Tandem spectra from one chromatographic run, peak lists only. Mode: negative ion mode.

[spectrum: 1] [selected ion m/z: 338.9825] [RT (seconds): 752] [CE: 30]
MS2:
338.9823; 3987
218.9852; 236
180.0430; 119
163.1122; 727
106.9359; 117
97.0757; 110
65.9970; 10000

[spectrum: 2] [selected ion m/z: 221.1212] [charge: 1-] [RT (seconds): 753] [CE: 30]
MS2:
134.0359; 10000
121.0276; 2874
106.8902; 2341
73.9915; 2052
71.0486; 3523
64.9496; 1971

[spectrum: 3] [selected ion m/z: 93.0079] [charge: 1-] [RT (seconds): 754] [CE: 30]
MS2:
93.0079; 10000
66.0334; 105
65.9969; 1250
65.0130; 3071

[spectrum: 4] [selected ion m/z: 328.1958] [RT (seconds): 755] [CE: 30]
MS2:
285.2591; 440
261.9612; 186
251.2218; 792
250.2180; 10000
241.1620; 187
229.1441; 347
211.1338; 202
188.1159; 214
149.0454; 262
139.0847; 195
83.0481; 179
59.0120; 876

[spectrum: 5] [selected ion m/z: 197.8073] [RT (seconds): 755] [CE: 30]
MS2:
197.8074; 10000
181.0054; 9077
162.8382; 9482
162.0545; 807
160.8407; 2695
151.0600; 1324
137.0146; 1941
136.8623; 422
134.8642; 583
130.9913; 443
125.0153; 2411
116.0491; 392
72.0076; 4368
61.9866; 446

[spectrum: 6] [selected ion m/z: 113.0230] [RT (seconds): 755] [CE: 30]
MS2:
113.0229; 662
97.9294; 313
85.0279; 908
85.0027; 1129
69.0329; 406
68.9942; 10000
57.0331; 367

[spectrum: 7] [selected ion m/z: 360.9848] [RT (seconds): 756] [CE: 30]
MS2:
360.9850; 10000
355.0076; 271
325.2207; 1442
294.9908; 307
287.9880; 7749
271.0323; 1081
270.0341; 1005
269.0349; 456
249.9912; 1007
228.9850; 1547
227.9868; 1254
226.9867; 1162
137.9958; 383
95.0033; 388

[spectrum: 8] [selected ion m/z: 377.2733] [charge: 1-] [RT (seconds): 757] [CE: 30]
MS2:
320.3339; 7764
272.1299; 10000
263.8859; 7817
121.0053; 7485
94.9785; 9980
56.9810; 5928
55.9705; 6646

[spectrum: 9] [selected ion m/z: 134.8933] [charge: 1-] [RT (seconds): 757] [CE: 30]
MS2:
134.8934; 10000
99.9243; 158
92.0239; 327

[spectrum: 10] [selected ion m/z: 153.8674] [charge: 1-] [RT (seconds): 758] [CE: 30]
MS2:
153.8675; 10000
126.0184; 2085
125.0453; 681
124.0390; 1105
123.0435; 684
121.8953; 721
120.8953; 1969
111.0186; 307
110.0596; 335
110.0230; 296
109.0391; 405
109.0281; 2037
96.0074; 325
66.0077; 298

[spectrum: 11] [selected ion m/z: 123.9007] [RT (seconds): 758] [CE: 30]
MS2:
123.9007; 9587
122.0233; 378
96.0439; 2049
96.0154; 190
95.0319; 240
95.0124; 1436
94.9790; 230
94.0283; 10000
82.0281; 639
81.0328; 286
80.0488; 400
68.9964; 295
67.0285; 207
66.0334; 1399

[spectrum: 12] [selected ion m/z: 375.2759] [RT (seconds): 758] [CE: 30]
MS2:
338.7884; 10000
323.8799; 9985
113.0755; 9199
57.9729; 7847

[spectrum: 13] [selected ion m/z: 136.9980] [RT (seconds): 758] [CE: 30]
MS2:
109.0029; 9510
99.9244; 1344
94.0282; 1145
93.0331; 10000
65.9970; 1254

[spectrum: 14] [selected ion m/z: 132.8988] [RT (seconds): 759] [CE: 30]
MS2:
132.8989; 8809
116.9195; 754
115.9193; 10000
115.0022; 588
107.0351; 410
99.9242; 273
90.0082; 421
72.9915; 198
71.0123; 311

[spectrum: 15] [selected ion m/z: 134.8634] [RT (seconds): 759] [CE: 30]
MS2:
134.8652; 9151
99.9244; 4587
92.0240; 10000

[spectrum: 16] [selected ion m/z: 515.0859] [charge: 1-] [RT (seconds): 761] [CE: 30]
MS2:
492.6842; 115
462.0982; 194
461.0995; 1665
365.0213; 207
348.0124; 1364
347.0117; 10000
329.0008; 348
214.9142; 165
112.9842; 2224
68.9939; 579
61.9865; 352

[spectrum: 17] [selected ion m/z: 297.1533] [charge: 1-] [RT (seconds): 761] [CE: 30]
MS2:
297.1535; 10000
281.0165; 829
264.9849; 334
253.2534; 173
209.0877; 147
189.0995; 143
154.0461; 135
149.0089; 1035
128.9718; 169
118.8895; 133
83.0486; 144
59.0123; 146

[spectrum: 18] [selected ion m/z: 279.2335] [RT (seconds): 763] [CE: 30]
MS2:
279.2334; 10000
238.7266; 211
232.9234; 314
126.1166; 175
122.0309; 1279
121.0284; 1646
115.9193; 270
75.8963; 191
55.9493; 171

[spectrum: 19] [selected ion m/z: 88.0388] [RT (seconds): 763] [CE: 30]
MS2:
88.0389; 10000
71.0124; 400
59.0124; 564

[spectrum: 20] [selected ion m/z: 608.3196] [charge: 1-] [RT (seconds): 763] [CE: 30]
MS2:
255.2331; 169
152.9948; 389
112.9842; 10000
61.9867; 109

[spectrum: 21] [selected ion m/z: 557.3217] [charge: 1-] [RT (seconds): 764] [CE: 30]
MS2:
500.0291; 101
494.8579; 100
283.2656; 120
281.2488; 479
255.2337; 678
152.9950; 177
61.9868; 10000

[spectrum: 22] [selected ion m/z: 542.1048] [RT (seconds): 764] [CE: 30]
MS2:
482.3167; 331
481.3137; 1381
480.3095; 140
257.2396; 1215
256.2367; 10000
255.2334; 6519
242.0800; 258
225.0725; 479
224.0690; 1195
168.0421; 185
152.9946; 167
78.9574; 192
61.9868; 655

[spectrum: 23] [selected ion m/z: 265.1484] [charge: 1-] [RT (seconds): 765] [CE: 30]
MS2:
265.1484; 10000
96.9586; 2515
92.6712; 141

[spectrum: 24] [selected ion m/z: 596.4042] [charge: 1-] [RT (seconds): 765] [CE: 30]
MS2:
596.4041; 9165
315.0497; 1803
293.2611; 1545
285.1942; 1322
283.2399; 10000
280.2356; 2386
279.2339; 5464
241.0119; 3052
226.2169; 2048
152.9948; 9370
130.0861; 6504
127.0500; 5264
126.0182; 4412
110.0229; 1649

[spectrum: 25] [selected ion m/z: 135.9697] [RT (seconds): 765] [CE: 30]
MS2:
135.9698; 10000
109.9405; 196
109.0029; 6293
108.0441; 316
100.9242; 385
99.9242; 1829
94.0285; 202
93.0440; 1007
93.0331; 7226
92.0490; 763
92.0239; 4636
80.9634; 732
79.9556; 208
65.9968; 878

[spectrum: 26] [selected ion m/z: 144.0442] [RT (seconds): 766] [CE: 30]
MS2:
144.0443; 3789
127.0388; 109
116.9273; 359
115.9193; 10000
102.0545; 183
101.9286; 280
101.9227; 1842
101.0593; 282
100.9321; 542
100.9244; 776
100.0754; 417
99.9243; 1790
83.0486; 198
74.0231; 367

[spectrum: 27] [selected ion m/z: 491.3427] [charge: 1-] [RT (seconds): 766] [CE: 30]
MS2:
434.2657; 1748
433.2638; 10000
175.1152; 168

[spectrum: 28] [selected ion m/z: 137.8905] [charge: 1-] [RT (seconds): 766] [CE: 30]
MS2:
137.8905; 10000
123.0312; 467
111.0182; 217
110.0060; 437
109.0029; 4503
99.9241; 800
94.0362; 633
94.0281; 1087
93.0331; 4294
65.9970; 927

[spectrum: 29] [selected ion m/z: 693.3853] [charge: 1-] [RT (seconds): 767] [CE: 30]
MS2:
643.2749; 633
631.3928; 1250
630.3879; 10000
586.4048; 864
337.2490; 814
319.1776; 682
283.2391; 4700
279.2334; 702
181.0612; 851
164.0707; 3499
129.9750; 589
127.0495; 2820
126.0181; 2399
61.9866; 959

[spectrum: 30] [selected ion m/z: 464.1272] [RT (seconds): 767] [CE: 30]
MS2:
419.0500; 279
403.2618; 319
267.2697; 823
196.0375; 2269
140.0106; 963
78.9576; 917
61.9869; 10000

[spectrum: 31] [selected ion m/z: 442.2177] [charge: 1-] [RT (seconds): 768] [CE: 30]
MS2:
328.1938; 1189
327.1906; 10000
214.0563; 309
92.6751; 108

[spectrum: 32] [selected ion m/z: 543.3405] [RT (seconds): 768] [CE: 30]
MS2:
483.3188; 139
482.3164; 497
457.2361; 216
258.2426; 349
257.2395; 2260
256.2365; 2649
255.2332; 2321
226.0737; 185
225.0722; 233
224.0690; 357
171.0055; 595
152.9947; 10000
78.9574; 698
61.9868; 499

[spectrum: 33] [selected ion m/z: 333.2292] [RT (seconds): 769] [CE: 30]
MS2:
333.2294; 9331
287.0450; 298
276.1528; 1140
275.1509; 10000
275.1201; 220
265.1477; 285
233.9843; 151
185.0817; 147
172.9568; 688
155.9456; 221
154.9462; 3237
97.1126; 116
82.0635; 141

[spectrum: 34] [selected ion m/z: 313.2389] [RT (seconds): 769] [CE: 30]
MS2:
313.2395; 10000
306.9508; 358
295.2282; 704
291.3529; 361
232.9900; 406
196.1450; 359
183.1391; 2050
134.0462; 2307
129.0909; 459
124.8279; 457
113.0472; 330

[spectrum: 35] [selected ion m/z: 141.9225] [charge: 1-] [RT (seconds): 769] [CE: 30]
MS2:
141.9226; 1216
110.9326; 118
109.9326; 1188
100.9245; 715
99.9244; 10000

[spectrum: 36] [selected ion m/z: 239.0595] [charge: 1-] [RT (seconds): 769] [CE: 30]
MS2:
224.0284; 1127
223.0281; 10000
91.0205; 900

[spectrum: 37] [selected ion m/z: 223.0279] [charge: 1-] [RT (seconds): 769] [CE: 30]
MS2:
223.0281; 10000
163.0607; 52
149.0079; 52
92.9992; 57
59.0123; 298

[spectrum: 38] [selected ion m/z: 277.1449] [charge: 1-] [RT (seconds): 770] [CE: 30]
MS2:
277.1458; 967
233.1906; 1270
122.0310; 204
121.0282; 10000
79.9557; 143

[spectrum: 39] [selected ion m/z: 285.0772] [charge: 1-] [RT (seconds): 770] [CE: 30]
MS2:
285.0777; 4668
271.0573; 682
270.0811; 296
270.0536; 7163
270.0244; 257
261.0740; 191
240.2334; 428
223.0284; 942
165.9897; 1181
137.9935; 207
109.9987; 215
75.0468; 171
74.0232; 10000
64.9181; 176

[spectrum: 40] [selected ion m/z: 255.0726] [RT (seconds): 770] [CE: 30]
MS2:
249.1948; 3028
211.2065; 10000
141.8184; 2429
119.0483; 3925
113.1132; 2639

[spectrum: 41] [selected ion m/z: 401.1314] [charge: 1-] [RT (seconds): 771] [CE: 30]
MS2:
313.0238; 111
287.0452; 444
270.0353; 1005
269.0344; 10000
251.0231; 894
238.9866; 175

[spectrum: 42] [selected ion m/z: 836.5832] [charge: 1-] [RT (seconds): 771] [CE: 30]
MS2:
467.3332; 262
466.3314; 5132
448.3210; 2000
377.2461; 576
328.2374; 1055
327.2336; 10000
303.2336; 397
301.2162; 253
283.2421; 6201
229.1972; 1322
163.1476; 251
152.9946; 747
78.9571; 360
59.0121; 727

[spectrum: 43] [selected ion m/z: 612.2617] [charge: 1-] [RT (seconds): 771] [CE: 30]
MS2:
117.9275; 554
116.9272; 10000

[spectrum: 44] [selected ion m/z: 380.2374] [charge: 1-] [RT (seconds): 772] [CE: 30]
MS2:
335.2286; 1565
334.2314; 5889
333.2294; 10000
333.1885; 166
331.8066; 145
276.1532; 1346
275.1508; 2830
214.9489; 145
213.2073; 172
113.0688; 134

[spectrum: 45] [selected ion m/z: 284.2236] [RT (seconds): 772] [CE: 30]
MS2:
284.2244; 1400
275.9986; 266
270.0539; 10000
267.1993; 359
165.9896; 1324
79.0531; 260
74.0232; 5166
56.0412; 228

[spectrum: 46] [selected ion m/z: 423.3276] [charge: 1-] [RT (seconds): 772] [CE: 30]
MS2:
423.3279; 10000
323.2056; 101
206.1625; 126
205.1592; 2346
94.9793; 164
61.9868; 1270

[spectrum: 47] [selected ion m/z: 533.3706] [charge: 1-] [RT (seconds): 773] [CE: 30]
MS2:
317.1972; 1115
276.1898; 471
275.1869; 5679
274.8831; 654
257.1765; 3037
256.2363; 1404
255.2331; 3604
239.1653; 257
153.1271; 679
127.1113; 818
111.0434; 688
85.0280; 5854
69.0328; 670
59.0124; 10000

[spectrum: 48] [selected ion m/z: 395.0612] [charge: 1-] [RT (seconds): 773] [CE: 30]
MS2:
348.0172; 1036
269.0340; 1024
241.7991; 726
226.9858; 1080
104.8923; 781
61.9868; 10000

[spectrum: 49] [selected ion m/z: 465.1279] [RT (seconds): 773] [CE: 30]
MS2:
419.0519; 547
404.2679; 132
403.2623; 303
268.2728; 405
267.2699; 1163
197.0417; 212
196.0374; 3323
140.0105; 1765
78.9575; 1473
61.9868; 10000

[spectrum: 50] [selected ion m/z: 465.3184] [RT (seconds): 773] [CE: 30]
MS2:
465.3187; 2292
420.0521; 358
419.0540; 679
404.2662; 132
403.2624; 660
269.2484; 103
268.2739; 673
267.2701; 1625
197.0414; 444
196.0375; 5156
152.9945; 116
140.0107; 2632
78.9575; 2349
61.9868; 10000

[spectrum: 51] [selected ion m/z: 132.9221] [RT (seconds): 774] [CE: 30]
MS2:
132.9216; 1252
116.9196; 877
115.9194; 10000
115.0024; 425
107.0349; 664
99.9245; 257
97.9298; 102
90.0082; 632
87.0072; 112
75.0070; 125
72.9914; 209
71.0121; 304

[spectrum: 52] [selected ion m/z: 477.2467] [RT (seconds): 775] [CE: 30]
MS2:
358.2432; 832
324.2560; 594
312.2369; 2212
281.2490; 10000
280.2648; 1724
196.0376; 1141
152.9949; 3389
151.9835; 2426
120.0105; 377
116.9267; 753
86.0232; 1581
78.9574; 375
74.0054; 4282
64.9505; 723

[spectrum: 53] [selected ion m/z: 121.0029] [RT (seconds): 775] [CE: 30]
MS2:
121.0034; 3431
107.1069; 324
94.0284; 10000
93.0330; 638
66.0332; 346
65.9969; 8754
61.9867; 714
54.0838; 242
54.0016; 301

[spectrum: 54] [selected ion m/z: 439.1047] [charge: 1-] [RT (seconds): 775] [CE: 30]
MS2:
271.0314; 1869
270.0352; 1581
269.0340; 10000
178.0461; 1289
103.0384; 9185
78.9573; 2083
61.9865; 6992

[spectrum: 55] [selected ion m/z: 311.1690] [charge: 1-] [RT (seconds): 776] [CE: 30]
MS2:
311.1692; 10000
293.2128; 122
249.2235; 58
237.9917; 99
197.0269; 234
183.0109; 204
182.1015; 54
179.0188; 235
134.0455; 443
125.8271; 51
102.9777; 51
85.0652; 55

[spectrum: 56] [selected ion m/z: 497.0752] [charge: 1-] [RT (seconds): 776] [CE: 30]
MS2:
461.1010; 857
458.0946; 575
402.2914; 550
346.9199; 573
310.0180; 541
274.8811; 2671
171.0042; 479
152.9949; 10000
78.9573; 604

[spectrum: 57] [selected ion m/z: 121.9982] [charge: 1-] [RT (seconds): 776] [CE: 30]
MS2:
121.9987; 2133
95.0319; 417
95.0236; 395
95.0123; 2625
94.9790; 360
94.0283; 10000
79.0287; 317
66.0333; 350
65.9970; 2792
61.9867; 269

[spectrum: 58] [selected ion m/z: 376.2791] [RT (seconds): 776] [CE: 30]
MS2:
335.3654; 6758
112.1232; 7368
94.9790; 10000
54.0595; 5811

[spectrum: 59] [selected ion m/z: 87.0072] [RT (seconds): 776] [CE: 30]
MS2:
87.0072; 10000
74.2901; 356
74.2463; 325
69.1653; 379
59.0119; 401
56.1658; 284
53.6605; 337

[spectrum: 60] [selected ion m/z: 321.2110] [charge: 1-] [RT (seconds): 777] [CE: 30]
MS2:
321.2113; 10000
239.1017; 164
219.1740; 336
206.0960; 181

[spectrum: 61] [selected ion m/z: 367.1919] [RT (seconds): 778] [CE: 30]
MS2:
367.1919; 10000
284.2104; 90
178.0951; 514
177.0912; 7915
168.8591; 98
167.8090; 84
150.9940; 80
89.8740; 86
61.9867; 137

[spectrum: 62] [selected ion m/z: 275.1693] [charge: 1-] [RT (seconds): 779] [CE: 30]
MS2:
275.1696; 10000
205.9166; 91
156.1467; 98
119.9873; 115
90.0262; 92
89.0226; 521
64.0594; 76
63.0049; 92

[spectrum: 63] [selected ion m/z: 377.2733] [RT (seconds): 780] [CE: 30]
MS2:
134.2476; 4900
94.9792; 5688
92.6730; 10000
51.8090; 3289

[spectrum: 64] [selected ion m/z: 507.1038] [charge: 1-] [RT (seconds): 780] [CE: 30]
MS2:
481.5042; 166
479.1110; 280
472.3404; 166
462.1004; 2028
461.1488; 257
461.0993; 10000
391.3596; 165
347.0109; 731
329.0015; 735
309.2812; 268
282.2508; 204
281.2489; 760
279.2340; 210
103.0382; 790

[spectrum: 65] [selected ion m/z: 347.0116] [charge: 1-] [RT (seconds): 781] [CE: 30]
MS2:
347.0112; 10000
342.7831; 228
334.9763; 475
329.0003; 2343
279.1955; 451
261.1876; 305
243.9058; 245
214.9138; 3098
179.1063; 315

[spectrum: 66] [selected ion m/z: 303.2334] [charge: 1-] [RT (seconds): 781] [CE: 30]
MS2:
303.2332; 10000
259.1778; 686
242.0128; 710
204.2499; 776
180.0493; 665
125.0341; 1072
102.0054; 737
69.8967; 642
59.0122; 2349

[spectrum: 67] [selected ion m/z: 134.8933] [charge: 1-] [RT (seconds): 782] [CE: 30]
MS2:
134.8934; 10000
99.9243; 150
92.0239; 383

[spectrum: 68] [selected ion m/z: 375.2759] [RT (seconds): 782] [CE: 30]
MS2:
315.3820; 8857
259.8595; 10000
157.1543; 7695
52.9949; 8140

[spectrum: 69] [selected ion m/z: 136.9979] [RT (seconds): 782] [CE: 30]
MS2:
109.0030; 9633
99.9245; 1315
94.0281; 1140
93.0443; 1297
93.0331; 10000
65.9969; 1418

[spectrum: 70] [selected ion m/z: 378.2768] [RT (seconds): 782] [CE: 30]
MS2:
333.2294; 10000
275.1512; 2195

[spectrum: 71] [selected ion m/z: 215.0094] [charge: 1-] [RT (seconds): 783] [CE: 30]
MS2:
215.0095; 10000
173.1158; 69
132.9787; 55
132.1583; 64
59.0120; 282

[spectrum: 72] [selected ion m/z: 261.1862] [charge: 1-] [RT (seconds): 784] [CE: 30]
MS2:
261.1864; 10000
217.1960; 7339
196.8049; 1492
163.1478; 2277
59.0120; 7832

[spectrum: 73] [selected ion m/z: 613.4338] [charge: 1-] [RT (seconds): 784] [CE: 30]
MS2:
390.9683; 487
333.2299; 1421
333.1921; 408
329.2476; 468
283.2387; 569
279.2295; 708
279.1977; 7427
261.1866; 4841
217.1958; 1788
179.1072; 5591
135.1164; 2512
117.9271; 1953
116.9271; 10000
61.9866; 726

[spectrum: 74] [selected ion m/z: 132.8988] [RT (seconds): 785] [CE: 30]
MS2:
132.8989; 9268
116.9268; 103
116.9194; 758
115.9193; 10000
115.0025; 500
107.0349; 488
90.0082; 707
72.9914; 122
71.0121; 310
59.0121; 107

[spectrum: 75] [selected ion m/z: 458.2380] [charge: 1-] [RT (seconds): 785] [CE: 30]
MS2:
120.0111; 10000
115.9196; 195

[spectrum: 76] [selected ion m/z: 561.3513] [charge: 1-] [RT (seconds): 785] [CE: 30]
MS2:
498.3569; 428
455.3326; 1039
454.3302; 10000
410.3419; 398
397.3099; 338
384.1215; 374
383.1213; 1996
283.2397; 1411
282.2527; 909
281.2492; 2003
226.2172; 2053
200.1396; 1300
152.0701; 1050
74.0228; 991

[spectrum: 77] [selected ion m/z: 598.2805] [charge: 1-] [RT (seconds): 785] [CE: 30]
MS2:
490.2408; 598
462.2433; 350
432.0715; 188
367.7908; 208
322.0484; 565
303.2331; 252
255.2333; 280
152.9945; 215
117.9271; 404
116.9272; 10000
115.9193; 1459
103.0388; 1323
102.9551; 889
99.9242; 391

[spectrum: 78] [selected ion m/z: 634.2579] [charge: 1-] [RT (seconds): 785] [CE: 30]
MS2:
463.7849; 104
135.8933; 416
134.8934; 10000
78.9576; 110

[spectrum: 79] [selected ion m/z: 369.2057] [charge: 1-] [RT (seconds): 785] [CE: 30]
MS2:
351.2679; 3547
311.1695; 10000
220.0596; 1680
216.0257; 2042
194.9599; 1921
114.0179; 4109
79.9090; 1783
68.0287; 1573

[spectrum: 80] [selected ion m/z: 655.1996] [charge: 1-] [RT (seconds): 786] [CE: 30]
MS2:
310.9642; 1796
292.9515; 2050
236.9264; 10000
235.9189; 5220
196.8945; 9985
180.8992; 5098
179.8915; 7954
172.9541; 2490
171.0056; 2379
152.9948; 9263
150.9794; 1873
116.9272; 4910
115.9193; 5620
78.9574; 7651

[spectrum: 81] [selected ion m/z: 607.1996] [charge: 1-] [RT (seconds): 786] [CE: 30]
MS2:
499.1591; 2445
236.9263; 10000
235.9178; 3650
196.8944; 6724
180.8991; 2781
179.8912; 4951
172.9538; 2544
171.0053; 2871
152.9948; 8706
150.9789; 2842
116.9269; 3774
115.9199; 4141
112.9842; 6035
78.9573; 4666

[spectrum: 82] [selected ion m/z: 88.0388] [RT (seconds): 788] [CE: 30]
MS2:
88.0389; 10000
71.0119; 243
59.0123; 496

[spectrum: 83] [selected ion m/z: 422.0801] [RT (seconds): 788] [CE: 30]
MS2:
393.9080; 101
205.1594; 725
94.9791; 199
89.0227; 128
88.0389; 238
87.0070; 158
61.9869; 10000

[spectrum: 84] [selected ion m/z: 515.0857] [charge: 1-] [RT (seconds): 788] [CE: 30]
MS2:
469.2096; 130
462.0981; 477
461.0998; 1843
383.1195; 287
365.0223; 501
348.0123; 1132
347.0117; 10000
328.9997; 163
231.0355; 129
116.9269; 175
112.9842; 5532
68.9942; 1288
65.0230; 130
61.9865; 203

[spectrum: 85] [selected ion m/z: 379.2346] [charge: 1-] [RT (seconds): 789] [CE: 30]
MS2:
334.2313; 1714
333.2294; 10000
276.1529; 245
275.1508; 2352

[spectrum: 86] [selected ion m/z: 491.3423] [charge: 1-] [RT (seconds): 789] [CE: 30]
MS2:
434.2656; 1823
433.2639; 10000
175.1151; 189

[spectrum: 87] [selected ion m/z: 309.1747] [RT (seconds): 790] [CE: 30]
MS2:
309.1747; 10000
96.9586; 1067
74.0230; 65

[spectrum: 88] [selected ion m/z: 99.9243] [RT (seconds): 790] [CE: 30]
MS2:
99.9243; 10000
73.0279; 662
71.0123; 399
59.0123; 471
57.0330; 536

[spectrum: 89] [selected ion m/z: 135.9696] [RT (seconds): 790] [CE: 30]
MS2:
135.9697; 10000
109.0029; 6421
108.0440; 952
100.9243; 252
99.9242; 1757
93.0330; 5580
92.0488; 1069
92.0238; 4590
80.9635; 428
79.9554; 221
65.9968; 829
65.0129; 275

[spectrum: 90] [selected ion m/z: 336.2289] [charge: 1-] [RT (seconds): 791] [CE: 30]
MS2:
336.2302; 3616
279.1494; 225
278.1511; 2939
277.1490; 10000
276.1530; 1204

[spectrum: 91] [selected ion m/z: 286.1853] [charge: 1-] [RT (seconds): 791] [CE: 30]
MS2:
271.0579; 1584
270.0536; 3167
269.1562; 462
269.0340; 376
257.1545; 450
241.0826; 423
172.9577; 1466
165.9896; 443
154.9462; 10000
58.9290; 182

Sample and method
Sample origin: Mus musculus
Mass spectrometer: Thermo Q Exactive Orbitrap
Study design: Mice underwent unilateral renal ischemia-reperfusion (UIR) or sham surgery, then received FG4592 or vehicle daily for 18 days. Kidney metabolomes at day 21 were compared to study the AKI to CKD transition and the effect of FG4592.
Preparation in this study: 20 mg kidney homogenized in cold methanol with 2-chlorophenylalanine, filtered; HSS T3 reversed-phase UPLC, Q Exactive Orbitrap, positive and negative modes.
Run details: method: negative mode; material: kidney; strain: C57BL/6; treatment: unilateral ischemia-reperfusion (UIR); time: day 21 after surgery
Project: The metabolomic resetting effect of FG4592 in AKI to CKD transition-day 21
